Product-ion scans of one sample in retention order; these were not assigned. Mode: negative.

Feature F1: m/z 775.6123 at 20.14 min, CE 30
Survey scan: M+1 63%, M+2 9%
m=716.5983 h=23
m=715.5941 h=100
m=612.2664 h=5
m=604.2510 h=6
m=305.2498 h=16
m=290.8766 h=7
m=194.0651 h=6

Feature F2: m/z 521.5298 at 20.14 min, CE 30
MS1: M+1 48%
m=521.5303 h=100
m=255.8248 h=6
m=252.2681 h=7
m=158.3201 h=6
m=132.5307 h=7
m=125.2079 h=6
m=68.6249 h=6
m=67.4440 h=6

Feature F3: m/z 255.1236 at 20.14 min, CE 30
m=255.1240 h=99
m=173.0455 h=100

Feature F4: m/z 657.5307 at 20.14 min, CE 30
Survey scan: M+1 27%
m=349.5747 h=83
m=202.5750 h=100
m=106.7270 h=95
m=76.4710 h=90

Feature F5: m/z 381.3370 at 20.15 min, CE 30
m=381.3380 h=100
m=328.7844 h=34
m=249.0860 h=36
m=217.0043 h=76

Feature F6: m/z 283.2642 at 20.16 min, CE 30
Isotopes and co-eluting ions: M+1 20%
m=283.3463 h=1
m=283.3297 h=1
m=283.2643 h=100
m=283.1978 h=1

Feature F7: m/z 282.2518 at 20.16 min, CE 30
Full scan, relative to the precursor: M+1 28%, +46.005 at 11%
m=282.2517 h=100
m=127.0411 h=6
m=82.0705 h=5

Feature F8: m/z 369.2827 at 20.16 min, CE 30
m=369.2835 h=100
m=99.0454 h=9
m=99.0088 h=13
m=59.0139 h=14

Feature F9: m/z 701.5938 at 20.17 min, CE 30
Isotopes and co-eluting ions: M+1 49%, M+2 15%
m=642.5760 h=21
m=641.5731 h=100
m=485.0377 h=22
m=182.0789 h=21

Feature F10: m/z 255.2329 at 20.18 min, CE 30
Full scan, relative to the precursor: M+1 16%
m=255.3033 h=1
m=255.2866 h=1
m=255.2327 h=100
m=255.1994 h=5
m=255.1616 h=1

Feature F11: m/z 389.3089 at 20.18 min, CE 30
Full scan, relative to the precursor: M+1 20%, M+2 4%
m=59.0138 h=100

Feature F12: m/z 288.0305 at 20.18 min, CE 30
m=228.9810 h=5
m=227.9730 h=14
m=203.9729 h=13
m=185.9623 h=6
m=59.0138 h=100

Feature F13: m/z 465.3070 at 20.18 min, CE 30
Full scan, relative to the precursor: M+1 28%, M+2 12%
m=405.2868 h=48
m=180.1053 h=8
m=59.0138 h=100

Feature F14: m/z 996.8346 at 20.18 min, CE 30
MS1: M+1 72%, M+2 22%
m=996.8298 h=52
m=732.5834 h=3
m=714.5813 h=2
m=405.2813 h=4
m=295.2640 h=4
m=283.2636 h=8
m=282.2525 h=12
m=281.2484 h=100
m=281.2116 h=2
m=267.2324 h=21

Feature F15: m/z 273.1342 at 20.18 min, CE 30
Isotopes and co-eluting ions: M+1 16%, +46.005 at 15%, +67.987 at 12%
m=273.1360 h=98
m=213.0773 h=80
m=187.2006 h=30
m=170.8798 h=32
m=97.0663 h=30
m=59.0139 h=100

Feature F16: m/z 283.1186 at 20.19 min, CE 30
m=283.3466 h=1
m=283.2641 h=100
m=283.1973 h=1
m=283.1897 h=1
m=282.2517 h=1

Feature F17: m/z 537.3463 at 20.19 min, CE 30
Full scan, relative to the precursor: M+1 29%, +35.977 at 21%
m=477.3273 h=83
m=443.9365 h=29
m=97.5205 h=34
m=84.5913 h=28
m=62.7894 h=29
m=59.0139 h=100
m=57.2176 h=27

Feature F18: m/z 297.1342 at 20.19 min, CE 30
m=121.0298 h=100

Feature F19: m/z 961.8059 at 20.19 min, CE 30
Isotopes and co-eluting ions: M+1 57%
m=269.6285 h=92
m=227.4830 h=100
m=140.4280 h=87

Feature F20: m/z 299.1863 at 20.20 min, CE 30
m=230.0331 h=28
m=217.0033 h=100
m=98.0788 h=28
m=87.0091 h=36
m=75.9915 h=28
m=59.0140 h=86

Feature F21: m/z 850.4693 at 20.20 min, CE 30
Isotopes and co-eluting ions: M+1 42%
m=229.7078 h=100
m=150.2433 h=97
m=134.1296 h=89

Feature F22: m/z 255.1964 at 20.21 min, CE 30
m=255.2326 h=100
m=255.1991 h=6
m=255.1615 h=1
m=255.1247 h=1

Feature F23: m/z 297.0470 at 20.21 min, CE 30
m=297.0485 h=100
m=121.0301 h=88
m=97.0663 h=61
m=55.9356 h=54

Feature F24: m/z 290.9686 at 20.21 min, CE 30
m=184.9547 h=6
m=127.0010 h=7
m=66.9219 h=5
m=61.9883 h=100
m=59.0140 h=18

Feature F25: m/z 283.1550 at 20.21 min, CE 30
m=283.3468 h=1
m=283.2642 h=100
m=283.1988 h=1

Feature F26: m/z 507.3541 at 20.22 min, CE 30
m=349.7695 h=32
m=139.9573 h=30
m=59.0139 h=100

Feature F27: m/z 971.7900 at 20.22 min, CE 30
m=511.5741 h=100
m=230.9597 h=88
m=215.1536 h=76
m=145.8756 h=93

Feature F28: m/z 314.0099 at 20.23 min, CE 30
m=99.1183 h=23
m=91.0219 h=100
m=87.0091 h=30
m=59.0139 h=42

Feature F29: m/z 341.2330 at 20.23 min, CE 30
m=341.2339 h=31
m=112.9852 h=100
m=68.9954 h=25
m=59.0139 h=17
m=54.0676 h=20

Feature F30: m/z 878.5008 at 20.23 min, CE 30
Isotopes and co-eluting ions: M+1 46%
m=316.1310 h=94
m=166.9971 h=100
m=105.2172 h=91

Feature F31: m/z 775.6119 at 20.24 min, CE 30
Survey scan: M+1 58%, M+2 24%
m=716.5977 h=30
m=715.5916 h=100
m=565.7708 h=7
m=305.2470 h=11

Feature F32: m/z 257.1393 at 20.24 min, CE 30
m=257.1413 h=100
m=207.2374 h=33
m=203.9716 h=42
m=153.0921 h=69
m=110.0650 h=33
m=87.0090 h=67
m=83.0507 h=36
m=80.8922 h=37
m=63.0667 h=38

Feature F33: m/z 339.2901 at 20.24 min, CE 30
m=339.2879 h=100
m=205.1904 h=15
m=99.1023 h=14

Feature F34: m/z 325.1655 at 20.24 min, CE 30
m=325.1665 h=100
m=136.0453 h=46

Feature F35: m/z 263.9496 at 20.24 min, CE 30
m=186.6278 h=86
m=141.6939 h=89
m=139.6622 h=100
m=122.7613 h=90
m=62.9849 h=86

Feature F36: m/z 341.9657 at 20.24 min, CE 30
m=132.7951 h=9
m=116.6806 h=12
m=112.9854 h=100
m=97.7820 h=9
m=80.1481 h=9
m=68.9956 h=15
m=66.8569 h=10
m=60.4654 h=11

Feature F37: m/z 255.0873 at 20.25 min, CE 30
m=173.0462 h=100

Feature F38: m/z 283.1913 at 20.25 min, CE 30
m=283.3465 h=1
m=283.2643 h=100
m=283.1985 h=1

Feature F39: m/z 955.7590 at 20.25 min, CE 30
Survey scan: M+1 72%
m=711.9183 h=31
m=695.0054 h=37
m=463.0008 h=32
m=346.3568 h=37
m=304.1994 h=42
m=242.2232 h=50
m=241.2177 h=100
m=175.1968 h=36
m=160.2067 h=34

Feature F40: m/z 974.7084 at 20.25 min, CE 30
m=269.9201 h=93
m=113.9529 h=100

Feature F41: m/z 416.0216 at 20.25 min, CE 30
m=172.8309 h=18
m=143.0707 h=27
m=87.0299 h=19
m=59.0137 h=100

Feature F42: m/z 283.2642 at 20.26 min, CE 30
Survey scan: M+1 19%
m=283.3467 h=1
m=283.2643 h=100
m=283.1989 h=1

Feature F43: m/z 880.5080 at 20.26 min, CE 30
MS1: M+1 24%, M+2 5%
m=349.0717 h=57
m=343.4648 h=55
m=281.2497 h=100
m=174.3104 h=58

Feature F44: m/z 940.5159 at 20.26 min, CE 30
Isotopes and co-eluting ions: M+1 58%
m=122.0326 h=2
m=121.0294 h=100

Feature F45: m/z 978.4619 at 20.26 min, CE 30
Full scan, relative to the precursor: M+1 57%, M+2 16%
m=718.1573 h=15
m=519.7379 h=12
m=494.5344 h=12
m=204.8380 h=11
m=158.9752 h=100
m=126.8806 h=12

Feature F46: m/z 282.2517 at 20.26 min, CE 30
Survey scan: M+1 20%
m=282.2521 h=100
m=276.1932 h=6
m=244.5009 h=5
m=201.0258 h=12
m=157.5290 h=5
m=86.5199 h=5
m=71.3561 h=5
m=59.2224 h=5
m=53.7237 h=5

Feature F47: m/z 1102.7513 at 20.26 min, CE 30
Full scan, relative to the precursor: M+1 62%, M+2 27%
m=318.6833 h=2
m=284.2677 h=8
m=283.2643 h=100
m=283.2237 h=4
m=151.0174 h=2

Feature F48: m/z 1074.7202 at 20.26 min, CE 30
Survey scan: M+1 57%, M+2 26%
m=799.1456 h=3
m=494.4182 h=3
m=256.2385 h=4
m=255.2328 h=100

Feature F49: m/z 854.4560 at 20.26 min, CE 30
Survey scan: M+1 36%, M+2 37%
m=681.9403 h=99
m=429.7573 h=98
m=246.1826 h=100
m=238.2566 h=100

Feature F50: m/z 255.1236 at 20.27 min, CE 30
m=255.3017 h=1
m=255.2328 h=100
m=255.1994 h=5
m=255.1627 h=1
m=255.1233 h=1

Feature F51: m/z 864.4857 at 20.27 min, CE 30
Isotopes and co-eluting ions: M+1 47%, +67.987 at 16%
m=629.1731 h=90
m=568.6066 h=77
m=238.5693 h=100

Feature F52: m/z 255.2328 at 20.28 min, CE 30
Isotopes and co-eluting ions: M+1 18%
m=255.2328 h=100
m=173.0455 h=1

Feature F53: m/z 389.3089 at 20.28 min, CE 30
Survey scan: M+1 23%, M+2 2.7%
m=59.0138 h=100

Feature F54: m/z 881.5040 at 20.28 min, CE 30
m=183.3759 h=100
m=142.2886 h=96
m=116.4429 h=94
m=114.6081 h=99
m=97.8936 h=88

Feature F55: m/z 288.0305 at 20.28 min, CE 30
m=228.9807 h=4
m=227.9730 h=17
m=203.9731 h=11
m=185.9622 h=5
m=59.0138 h=100

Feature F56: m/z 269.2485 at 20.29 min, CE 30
m=269.2495 h=100
m=72.9931 h=10

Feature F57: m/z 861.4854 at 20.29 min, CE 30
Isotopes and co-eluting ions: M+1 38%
m=774.9489 h=88
m=368.3449 h=75
m=330.9100 h=100
m=296.6461 h=83
m=112.4642 h=100

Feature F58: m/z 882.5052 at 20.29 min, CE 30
m=576.2489 h=89
m=387.2458 h=94
m=105.8835 h=100
m=95.3983 h=78

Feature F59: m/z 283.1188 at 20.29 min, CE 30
m=283.3466 h=1
m=283.2642 h=100
m=282.2523 h=1

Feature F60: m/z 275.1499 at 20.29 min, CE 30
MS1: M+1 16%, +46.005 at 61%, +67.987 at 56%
m=275.1476 h=100
m=160.9278 h=40
m=152.3618 h=39
m=59.0139 h=67

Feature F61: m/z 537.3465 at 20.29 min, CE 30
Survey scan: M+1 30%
m=477.3223 h=63
m=296.6299 h=32
m=235.5724 h=32
m=221.5436 h=32
m=94.3743 h=33
m=84.4141 h=31
m=78.4579 h=32
m=74.2107 h=38
m=59.6644 h=32
m=59.0139 h=100

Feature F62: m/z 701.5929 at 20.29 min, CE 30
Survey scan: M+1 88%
m=641.5708 h=100
m=309.7592 h=19
m=139.6525 h=17
m=96.0710 h=22
m=85.6986 h=15

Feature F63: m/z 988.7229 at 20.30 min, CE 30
m=389.7394 h=82
m=348.8508 h=100
m=289.8725 h=93

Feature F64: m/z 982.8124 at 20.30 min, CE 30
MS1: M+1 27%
m=982.8154 h=45
m=282.2541 h=30
m=281.2484 h=100
m=267.2335 h=19
m=156.9695 h=9

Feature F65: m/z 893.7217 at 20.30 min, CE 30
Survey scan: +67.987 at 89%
m=267.2328 h=100
m=166.1563 h=14
m=113.7683 h=15

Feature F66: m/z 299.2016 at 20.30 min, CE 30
m=217.0034 h=83
m=97.0650 h=19
m=87.0089 h=26
m=59.0139 h=100

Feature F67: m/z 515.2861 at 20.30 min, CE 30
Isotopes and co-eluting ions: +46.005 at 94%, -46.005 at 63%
m=215.6888 h=80
m=120.6025 h=75
m=112.8219 h=100
m=91.0850 h=76
m=74.8421 h=68
m=56.5502 h=77

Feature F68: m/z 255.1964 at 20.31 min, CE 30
m=255.2327 h=100
m=255.1992 h=5
m=255.1625 h=1

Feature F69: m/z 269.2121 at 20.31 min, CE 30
m=269.2123 h=100
m=59.0137 h=15

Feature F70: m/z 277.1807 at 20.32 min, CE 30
m=277.1826 h=100
m=148.3089 h=17
m=108.1097 h=17
m=59.0139 h=36

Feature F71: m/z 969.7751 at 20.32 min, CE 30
m=487.6480 h=79
m=252.0080 h=91
m=209.7137 h=100
m=207.0500 h=92
m=161.4324 h=97

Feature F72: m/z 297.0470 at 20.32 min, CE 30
m=297.0471 h=70
m=256.1591 h=70
m=121.0296 h=100

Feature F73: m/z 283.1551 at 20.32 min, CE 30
m=283.3469 h=1
m=283.2643 h=100
m=283.1982 h=1
m=283.1561 h=1

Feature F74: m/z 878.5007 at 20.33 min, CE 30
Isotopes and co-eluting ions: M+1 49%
m=322.7426 h=83
m=227.2023 h=100
m=175.9940 h=72
m=115.1564 h=62

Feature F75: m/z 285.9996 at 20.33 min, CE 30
m=211.1298 h=13
m=198.9252 h=12
m=136.0966 h=12
m=59.0138 h=100

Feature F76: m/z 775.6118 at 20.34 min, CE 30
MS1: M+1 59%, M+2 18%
m=716.5928 h=22
m=715.5897 h=100
m=387.2765 h=9
m=379.2497 h=6
m=369.6906 h=6
m=341.7287 h=7

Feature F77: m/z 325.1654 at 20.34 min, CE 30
m=281.2131 h=100
m=80.9512 h=64

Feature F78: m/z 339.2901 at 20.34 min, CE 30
m=339.2861 h=100
m=181.7955 h=18
m=138.0561 h=19
m=59.0140 h=16

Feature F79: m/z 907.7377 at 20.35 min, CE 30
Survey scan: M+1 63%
m=535.1359 h=6
m=301.2174 h=13
m=282.2518 h=8
m=281.2856 h=10
m=281.2486 h=100
m=267.2333 h=59
m=200.0556 h=6
m=158.8397 h=6

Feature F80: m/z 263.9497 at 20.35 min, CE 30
m=128.9229 h=93
m=99.2565 h=98
m=86.6622 h=100
m=70.0681 h=90

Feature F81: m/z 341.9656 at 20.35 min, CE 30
m=242.2111 h=17
m=215.0181 h=16
m=196.8980 h=20
m=112.9856 h=100
m=91.9084 h=14
m=61.9884 h=18
m=59.0137 h=28

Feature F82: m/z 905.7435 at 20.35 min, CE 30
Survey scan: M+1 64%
m=897.2527 h=89
m=764.5074 h=88
m=736.8083 h=84
m=550.5452 h=84
m=544.0752 h=93
m=483.8080 h=87
m=413.9249 h=94
m=368.1423 h=81
m=169.9872 h=81
m=127.8858 h=100

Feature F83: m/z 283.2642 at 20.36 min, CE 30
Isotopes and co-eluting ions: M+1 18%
m=283.3467 h=1
m=283.3297 h=1
m=283.2643 h=100
m=283.1974 h=1
m=283.1901 h=1

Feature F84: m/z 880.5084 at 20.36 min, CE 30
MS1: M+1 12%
m=448.6792 h=44
m=267.2357 h=100
m=255.2340 h=63
m=118.9813 h=46

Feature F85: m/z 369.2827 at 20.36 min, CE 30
m=369.2829 h=100
m=117.9555 h=10
m=99.0088 h=19
m=59.0138 h=13

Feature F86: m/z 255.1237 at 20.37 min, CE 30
m=255.2327 h=100
m=255.1996 h=5
m=255.1625 h=1
m=255.1241 h=1

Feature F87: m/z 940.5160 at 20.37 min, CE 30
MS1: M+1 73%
m=403.1060 h=69
m=347.3895 h=63
m=266.2307 h=59
m=248.0251 h=64
m=142.0075 h=60
m=121.0294 h=100
m=115.9691 h=61

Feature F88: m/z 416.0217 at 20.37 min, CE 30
m=340.8651 h=20
m=143.0712 h=24
m=79.9626 h=19
m=59.0139 h=100

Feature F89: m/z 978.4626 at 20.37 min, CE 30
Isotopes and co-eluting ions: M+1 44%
m=553.9222 h=100
m=549.2899 h=74
m=484.1273 h=76
m=452.8314 h=91
m=112.0815 h=97

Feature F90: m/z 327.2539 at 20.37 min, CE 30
m=327.2561 h=100
m=294.0374 h=28
m=83.7513 h=26
m=72.1135 h=31
m=59.0135 h=61

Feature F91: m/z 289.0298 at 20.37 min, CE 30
m=228.9749 h=12
m=204.9755 h=6
m=203.9734 h=3
m=186.9638 h=5
m=113.8734 h=3
m=97.0661 h=4
m=65.0779 h=3
m=61.9884 h=3
m=60.0172 h=12
m=59.0138 h=100

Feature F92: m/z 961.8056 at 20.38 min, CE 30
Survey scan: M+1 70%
m=439.4774 h=91
m=420.8709 h=100
m=128.4918 h=71
m=114.2364 h=80
m=113.0129 h=84

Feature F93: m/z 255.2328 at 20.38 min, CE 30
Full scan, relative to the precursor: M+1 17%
m=255.2328 h=100
m=173.0459 h=1

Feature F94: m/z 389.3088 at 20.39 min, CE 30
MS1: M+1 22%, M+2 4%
m=59.0138 h=100

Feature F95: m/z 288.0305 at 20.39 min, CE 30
m=228.9799 h=4
m=227.9731 h=15
m=203.9731 h=10
m=185.9625 h=7
m=59.0138 h=100

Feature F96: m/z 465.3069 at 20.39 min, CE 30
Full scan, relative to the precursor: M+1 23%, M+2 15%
m=405.2852 h=34
m=60.9492 h=7
m=59.0138 h=100
m=53.9230 h=7

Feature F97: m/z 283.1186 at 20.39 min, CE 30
m=283.2642 h=100
m=283.1986 h=1
m=282.2530 h=1

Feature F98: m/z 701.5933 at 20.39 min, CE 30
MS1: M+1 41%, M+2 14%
m=651.7983 h=17
m=641.5755 h=100
m=301.8551 h=17
m=102.2922 h=18

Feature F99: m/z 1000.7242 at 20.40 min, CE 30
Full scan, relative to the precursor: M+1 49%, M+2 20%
m=332.9911 h=82
m=164.2070 h=100

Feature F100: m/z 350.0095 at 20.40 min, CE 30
m=121.0293 h=100
m=103.8612 h=18
m=61.9887 h=24
m=59.0138 h=56

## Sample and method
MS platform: Thermo Orbitrap ID-X Tribrid
Sample: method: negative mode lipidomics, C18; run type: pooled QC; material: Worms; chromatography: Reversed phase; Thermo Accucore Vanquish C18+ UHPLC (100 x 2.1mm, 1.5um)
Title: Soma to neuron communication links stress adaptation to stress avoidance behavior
